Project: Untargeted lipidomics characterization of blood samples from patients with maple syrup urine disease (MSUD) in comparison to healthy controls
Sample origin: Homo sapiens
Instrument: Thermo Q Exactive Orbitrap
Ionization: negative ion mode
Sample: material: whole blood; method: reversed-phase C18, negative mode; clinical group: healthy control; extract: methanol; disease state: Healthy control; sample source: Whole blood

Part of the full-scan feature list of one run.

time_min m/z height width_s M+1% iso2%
3.30 894.622 6.8e5 6 52 -
3.30 537.507 6.0e5 3 - -
3.32 1395.872 6.8e6 4 72 -
3.32 1369.856 6.6e6 4 75 33
3.32 804.611 3.8e6 4 50 -
3.32 599.500 3.4e6 3 - -
3.32 802.597 2.5e6 5 48 -
3.32 730.539 2.4e6 4 45 13
3.32 1309.835 2.0e6 4 69 -
3.32 1335.851 2.0e6 4 75 -
3.32 534.409 1.2e6 16 21 8
3.32 792.551 9.9e5 4 52 -
3.32 855.661 5.4e5 5 56 -
3.32 828.612 5.3e5 9 - -
3.32 829.647 3.6e5 6 - -
3.32 762.544 3.5e5 3 40 -
3.32 674.513 2.8e5 7 - -
3.34 750.544 3.9e7 5 49 16
3.34 700.529 1.5e7 5 43 13
3.34 820.607 1.0e7 5 48 14
3.34 817.644 9.7e6 5 47 14
3.34 774.544 4.4e6 4 49 -
3.34 854.627 1.5e6 5 50 12
3.34 395.389 5.5e5 5 34 -
3.34 896.636 4.0e5 5 - -
3.36 595.542 3.6e7 5 - -
3.36 846.623 3.1e7 5 51 15
3.36 869.675 1.9e7 5 58 -
3.36 843.660 1.2e7 5 53 -
3.36 726.545 6.1e6 5 46 -
3.36 776.559 5.8e6 5 52 -
3.36 794.571 2.2e6 4 57 17
3.36 571.497 2.1e6 4 - -
3.36 581.526 1.1e6 5 - -
3.36 610.541 5.9e5 6 - -
3.36 795.639 4.3e5 4 - -
3.36 928.627 2.9e5 6 - -
3.38 744.555 2.3e7 4 46 13
3.38 831.661 4.9e6 4 52 -
3.38 1192.794 1.9e6 5 73 -
3.38 770.570 1.3e6 6 72 -
3.38 714.545 1.2e6 5 - -
3.38 1048.758 1.2e6 4 - -
3.38 1383.872 1.1e6 5 75 -
3.38 889.702 1.1e6 5 50 -
3.38 1166.778 7.6e5 4 - -
3.38 764.560 7.4e5 5 50 -
3.38 1413.882 4.3e5 6 100 -
3.38 767.607 4.2e5 5 - -
3.40 1397.888 2.5e7 5 80 35
3.40 778.576 1.7e7 4 55 22
3.40 857.676 7.1e6 5 55 -
3.40 1337.866 7.1e6 5 76 34
3.40 755.583 3.5e6 5 52 24
3.40 806.628 2.2e6 5 46 -
3.40 830.627 1.0e6 8 - -
3.40 155.325 9.0e5 6 - -
3.40 1423.904 7.1e5 5 82 -
3.40 758.559 5.8e5 4 - -
3.40 887.685 5.0e5 9 55 -
3.42 845.676 4.5e7 5 53 15
3.42 728.560 2.0e7 5 45 13
3.42 626.572 1.3e6 5 - -
3.42 771.637 9.2e5 8 68 -
3.42 676.589 7.1e5 4 - -
3.45 871.691 8.0e7 5 56 -
3.45 623.573 4.0e7 5 40 9
3.45 1194.809 4.7e6 5 68 29
3.45 626.548 4.0e6 4 - -
3.45 563.552 2.1e6 4 - -
3.45 769.623 2.0e6 5 48 -
3.45 897.707 1.9e6 5 66 -
3.45 797.653 1.8e6 5 54 -
3.45 609.558 1.8e6 5 - -
3.45 737.572 8.9e5 8 51 -
3.45 842.673 7.6e5 4 - -
3.45 953.694 6.9e5 5 70 -
3.45 1134.788 6.3e5 4 58 -
3.45 1411.904 6.2e5 5 - -
3.45 547.422 5.9e5 24 41 -
3.45 772.585 5.2e5 9 38 -
3.45 821.633 3.9e5 5 - -
3.45 743.608 3.2e5 6 55 -
3.45 804.587 3.0e5 6 69 -
3.47 859.691 2.0e7 4 54 16
3.47 885.707 2.4e6 5 55 -
3.47 1425.920 1.4e6 4 84 -
3.47 1032.754 4.3e5 8 - -
3.47 638.573 3.2e5 5 - -
3.49 678.604 8.2e6 4 43 -
3.49 652.588 3.7e6 7 48 -
3.49 679.552 2.4e6 4 - -
3.49 707.595 1.7e6 4 - -
3.49 681.580 1.5e6 8 - -
3.49 680.576 1.3e6 4 - -
3.49 690.604 1.2e6 5 39 -
3.49 654.563 6.6e5 6 - -
3.49 963.751 3.2e5 6 57 -
3.49 758.604 3.0e5 7 - -
3.49 989.770 2.8e5 5 - -
